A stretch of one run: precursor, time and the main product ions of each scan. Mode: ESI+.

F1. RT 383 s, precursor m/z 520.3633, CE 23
M/Z	Rel. Int.
65.0909	100
73.0220	97
215.8734	89
56.9670	88
332.7385	84

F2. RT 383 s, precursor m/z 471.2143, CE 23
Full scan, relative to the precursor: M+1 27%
M/Z	Rel. Int.
471.2138	100
237.1343	11
405.3226	9
337.3017	6
185.0293	6
216.8731	6
161.8506	6
54.9480	5
145.8660	5
242.1724	5
292.7333	5
228.7374	5
345.3829	5
66.0982	5

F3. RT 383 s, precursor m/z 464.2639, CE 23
M/Z	Rel. Int.
152.1518	100
301.2681	83
439.4510	82
65.0819	72

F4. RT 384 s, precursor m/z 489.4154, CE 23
M/Z	Rel. Int.
377.1864	100
433.2497	89
489.4178	62
245.9007	20
283.7693	19
84.0852	19
295.8273	18
400.9810	17
474.9202	17

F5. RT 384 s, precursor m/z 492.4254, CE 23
M/Z	Rel. Int.
102.8431	100
92.4198	91
417.0226	90
61.0216	90
145.7404	89
71.4838	84
123.3586	84
140.6151	81
222.5376	81
118.5365	81

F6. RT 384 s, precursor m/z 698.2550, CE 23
M/Z	Rel. Int.
239.0947	100
295.1026	90
369.1213	69
198.0566	36
166.1721	34
216.1207	34

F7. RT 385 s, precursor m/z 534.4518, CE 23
M/Z	Rel. Int.
202.0657	100
459.4914	74
68.9082	59
228.0259	56
338.2089	55
97.0870	55

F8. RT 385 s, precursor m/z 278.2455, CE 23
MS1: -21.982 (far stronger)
M/Z	Rel. Int.
278.2456	100
149.0235	61
84.1076	25
63.0447	23
61.9584	20

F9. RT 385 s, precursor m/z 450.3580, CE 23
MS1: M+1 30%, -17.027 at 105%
M/Z	Rel. Int.
164.8065	100
147.0814	79
75.9144	69
185.9714	67

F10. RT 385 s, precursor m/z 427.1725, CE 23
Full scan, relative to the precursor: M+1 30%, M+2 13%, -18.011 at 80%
M/Z	Rel. Int.
427.1725	100
201.0701	6
140.9007	6
177.1732	6
379.8222	5
236.7312	5

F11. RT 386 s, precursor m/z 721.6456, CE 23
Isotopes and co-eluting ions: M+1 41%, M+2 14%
M/Z	Rel. Int.
721.6452	100
202.0657	3
380.3158	2
570.5254	2

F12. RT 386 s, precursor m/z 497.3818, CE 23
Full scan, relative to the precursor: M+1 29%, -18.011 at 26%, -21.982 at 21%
M/Z	Rel. Int.
497.3806	100
388.8543	10
168.1126	9
161.8522	9

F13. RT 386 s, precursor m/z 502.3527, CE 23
M/Z	Rel. Int.
415.0364	100
299.0619	80
68.9926	33
281.0526	33
149.0450	31
278.8434	30
361.8239	27
439.7919	27
148.9276	24

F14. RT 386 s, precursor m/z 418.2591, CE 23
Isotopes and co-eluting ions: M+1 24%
M/Z	Rel. Int.
372.2821	100
104.0793	97
133.8758	96
50.9453	79
199.1751	74

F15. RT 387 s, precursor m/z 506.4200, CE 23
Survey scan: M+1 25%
M/Z	Rel. Int.
90.9765	100
337.4427	89
66.6183	86
260.6265	85
380.3217	85
62.6275	84
156.6729	83
303.6054	83
294.6149	76
434.9810	76

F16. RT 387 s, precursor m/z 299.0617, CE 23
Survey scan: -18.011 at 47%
M/Z	Rel. Int.
225.1279	100
103.9142	29
86.0596	29
107.9208	26
108.9233	26

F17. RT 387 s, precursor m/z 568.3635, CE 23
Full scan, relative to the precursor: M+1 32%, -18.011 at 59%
M/Z	Rel. Int.
88.9781	100
437.0618	88
320.3218	84
538.6528	78
143.1660	77

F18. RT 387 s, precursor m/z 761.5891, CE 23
M/Z	Rel. Int.
184.0733	100
761.5900	37
301.0594	20
299.0621	17
281.0521	13
185.0768	12
300.0625	11
431.0894	10
505.1081	8
430.0907	8
356.0702	8
167.0553	8
443.5355	7
406.6772	7
720.0004	7
433.0800	7
469.7267	7
429.0884	7
88.0811	7
152.1904	6
137.1583	6
139.9756	6
207.8619	6

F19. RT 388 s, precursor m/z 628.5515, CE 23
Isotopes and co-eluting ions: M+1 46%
M/Z	Rel. Int.
415.2533	100
288.3353	82
91.9396	78
343.3611	77
126.0589	76
89.0599	73
126.8650	72
541.0932	68
218.8628	61

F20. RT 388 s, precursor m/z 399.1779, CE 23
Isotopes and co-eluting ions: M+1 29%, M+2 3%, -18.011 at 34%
M/Z	Rel. Int.
399.1776	100
134.1173	2
381.3568	1
116.1066	1
106.8485	1
111.8516	1
240.8196	1
88.0900	1

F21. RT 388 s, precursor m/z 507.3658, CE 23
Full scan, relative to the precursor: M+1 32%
M/Z	Rel. Int.
507.3650	100
344.3837	3
95.0160	3
104.1102	3
344.4101	3

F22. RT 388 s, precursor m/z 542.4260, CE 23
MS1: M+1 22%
M/Z	Rel. Int.
133.0858	100
202.0657	98
89.0598	68
345.9498	62
116.1494	55
107.8764	53

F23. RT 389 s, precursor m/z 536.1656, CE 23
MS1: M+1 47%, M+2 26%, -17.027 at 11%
M/Z	Rel. Int.
299.0616	100
415.0375	54
281.0514	39
112.1539	35
503.1054	34
143.8820	32
218.2729	25

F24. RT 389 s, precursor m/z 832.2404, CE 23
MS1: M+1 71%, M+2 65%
M/Z	Rel. Int.
355.0696	100
299.0612	34
429.0901	20
221.0845	20
415.0394	16
239.0950	15
281.0517	11
359.0257	10
208.9119	8
104.9713	8
701.7733	8
382.4402	7
333.1807	7
649.1204	7
280.3063	7
166.0650	7

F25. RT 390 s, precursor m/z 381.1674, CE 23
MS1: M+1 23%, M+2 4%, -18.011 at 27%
M/Z	Rel. Int.
381.1672	100
271.9419	2
177.1676	2
186.8636	2

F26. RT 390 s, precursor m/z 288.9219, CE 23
M/Z	Rel. Int.
90.9768	100
220.9347	73
211.1971	39
71.0809	32
126.0181	27

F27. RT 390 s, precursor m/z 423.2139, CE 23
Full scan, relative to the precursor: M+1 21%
M/Z	Rel. Int.
423.2141	100
89.0596	3
141.4743	3
115.5321	2
74.8290	2
137.3438	2
83.0385	2
61.8005	2
216.2775	2
250.7104	2
181.3987	2

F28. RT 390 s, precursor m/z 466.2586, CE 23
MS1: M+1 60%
M/Z	Rel. Int.
98.8052	100
108.4916	89
148.5032	87
76.6253	86
425.4921	85
188.2552	83
204.6822	82
89.6409	81
175.7839	81

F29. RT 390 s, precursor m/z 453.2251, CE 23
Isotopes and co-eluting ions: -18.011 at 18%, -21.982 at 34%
M/Z	Rel. Int.
453.2246	100
174.8650	9
137.9772	8
73.0670	8
176.9147	8
162.0926	7
445.3058	7
360.9268	7
385.8986	7
100.9499	7
62.9944	7

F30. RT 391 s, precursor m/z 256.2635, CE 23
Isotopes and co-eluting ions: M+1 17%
M/Z	Rel. Int.
256.2632	100

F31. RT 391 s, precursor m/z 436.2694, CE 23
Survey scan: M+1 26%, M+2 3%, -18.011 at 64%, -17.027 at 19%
M/Z	Rel. Int.
72.9946	100
59.9377	91
406.4753	90
281.2182	85
307.7918	85
142.0728	83
50.9795	82
398.2632	77

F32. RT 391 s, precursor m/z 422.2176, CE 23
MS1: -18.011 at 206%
M/Z	Rel. Int.
306.3145	100
65.9788	99
129.9151	92
263.0351	88
273.1734	84
58.9529	84
280.7687	83

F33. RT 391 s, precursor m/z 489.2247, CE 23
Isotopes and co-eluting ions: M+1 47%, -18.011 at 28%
M/Z	Rel. Int.
489.2252	100
433.2503	6
377.1896	4
436.2011	2
138.8195	2
53.9529	2
238.9838	2
418.9964	2
111.0947	2

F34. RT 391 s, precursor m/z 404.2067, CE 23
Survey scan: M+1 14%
M/Z	Rel. Int.
103.3344	100
65.8177	91
119.3812	89
84.6814	88
74.9551	78
61.5266	78

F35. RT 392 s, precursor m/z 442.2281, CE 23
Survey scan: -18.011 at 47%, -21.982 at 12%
M/Z	Rel. Int.
442.2276	100
253.2603	4
72.9784	4

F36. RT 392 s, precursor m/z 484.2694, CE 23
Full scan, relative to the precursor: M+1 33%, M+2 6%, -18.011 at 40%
M/Z	Rel. Int.
484.2743	100
467.3583	20
178.1010	14
429.7877	12
128.1636	11
172.1433	11
429.8261	11
104.0712	10

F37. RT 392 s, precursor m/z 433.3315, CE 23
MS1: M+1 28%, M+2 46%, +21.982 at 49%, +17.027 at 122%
M/Z	Rel. Int.
50.9128	100
122.9564	95
148.9323	91
147.1427	81
100.9465	81

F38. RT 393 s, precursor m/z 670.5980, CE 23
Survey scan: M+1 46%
M/Z	Rel. Int.
541.0223	100
102.1277	96
457.2942	85
260.9745	85
150.0324	84
233.2368	83
148.9856	81
461.6947	77

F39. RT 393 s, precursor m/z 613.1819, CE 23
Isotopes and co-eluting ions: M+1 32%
M/Z	Rel. Int.
357.0681	100
358.0670	77
356.0710	46
355.0711	36
579.4882	33
490.8647	33
178.0163	30
169.8505	29
82.9935	29
340.7137	28

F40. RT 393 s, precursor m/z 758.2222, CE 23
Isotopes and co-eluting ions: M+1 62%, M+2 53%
M/Z	Rel. Int.
299.0616	100
429.0877	57
503.1070	53
355.0693	39
359.0283	37
415.0362	35
281.0505	32
239.0944	16
221.0844	14
341.0191	12
225.0435	11
167.0555	8
149.0448	8
295.1028	6
758.2241	6
344.9756	6

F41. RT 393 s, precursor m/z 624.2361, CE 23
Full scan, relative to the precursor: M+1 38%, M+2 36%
M/Z	Rel. Int.
494.3394	100
295.1054	96
466.8059	80
221.2771	80
137.0254	79
140.9384	75
79.8975	73
338.6504	72

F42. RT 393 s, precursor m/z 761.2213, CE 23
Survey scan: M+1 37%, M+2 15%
M/Z	Rel. Int.
184.0734	100
300.0627	12
299.0623	10
301.0602	8
506.1066	8
432.0894	7
431.0885	7
202.0888	6
355.0698	6
361.0255	6
281.0516	6
185.0766	5
505.1086	5
430.0904	5
417.0376	5
560.1021	4
429.0889	4
233.1731	4
736.5932	4
162.1186	4
243.0427	4

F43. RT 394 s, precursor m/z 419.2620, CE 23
M/Z	Rel. Int.
363.1717	100
164.1512	54
141.1826	52
276.8476	51
66.0681	48
79.9965	48
375.2816	47

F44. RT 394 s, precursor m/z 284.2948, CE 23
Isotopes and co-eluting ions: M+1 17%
M/Z	Rel. Int.
284.2945	100

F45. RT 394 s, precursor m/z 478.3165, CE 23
M/Z	Rel. Int.
310.0792	100
157.1251	95
148.1078	90
152.9872	90
53.0467	86
186.0521	81
233.7299	80
230.0221	77

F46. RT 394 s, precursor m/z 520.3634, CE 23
M/Z	Rel. Int.
110.1021	100
233.8201	86
169.1051	85
170.1048	81
224.9811	77
120.0704	77
373.6812	77

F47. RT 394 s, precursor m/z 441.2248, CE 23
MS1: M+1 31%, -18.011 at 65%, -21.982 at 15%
M/Z	Rel. Int.
441.2246	100
161.8998	1
402.1089	1
68.0537	1
211.8219	1
94.8583	1
275.7892	1

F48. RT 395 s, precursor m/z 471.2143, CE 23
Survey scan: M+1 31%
M/Z	Rel. Int.
471.2140	100
237.1339	18
405.3217	11
395.2663	7
378.9455	6
74.9442	6
315.2473	6
79.9994	5

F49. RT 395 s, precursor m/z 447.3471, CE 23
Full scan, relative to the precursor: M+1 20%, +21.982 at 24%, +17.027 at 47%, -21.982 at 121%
M/Z	Rel. Int.
429.1470	100
435.3433	27
56.9976	23
364.0904	23
343.0166	21

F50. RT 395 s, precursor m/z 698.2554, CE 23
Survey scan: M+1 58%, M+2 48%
M/Z	Rel. Int.
295.1030	100
239.0954	69
369.1218	65
221.0840	60
299.0614	53
637.3426	40
549.7132	40
81.0454	39
629.6078	39
570.3920	37
405.0719	36
84.0623	34
535.6265	33
92.0352	32

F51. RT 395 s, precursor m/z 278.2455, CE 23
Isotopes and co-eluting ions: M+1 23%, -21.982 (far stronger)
M/Z	Rel. Int.
278.2451	100
149.0240	24
51.0253	19
184.9976	19

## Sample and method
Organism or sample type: Homo sapiens
Acquired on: Thermo Orbitrap Exploris 240
Time: 48 hours post infection
Strain: HFF-hTERT fibroblasts
Material: cultured fibroblast cells
Treatment: HCMV infection (TB40/E-GFP)
Sample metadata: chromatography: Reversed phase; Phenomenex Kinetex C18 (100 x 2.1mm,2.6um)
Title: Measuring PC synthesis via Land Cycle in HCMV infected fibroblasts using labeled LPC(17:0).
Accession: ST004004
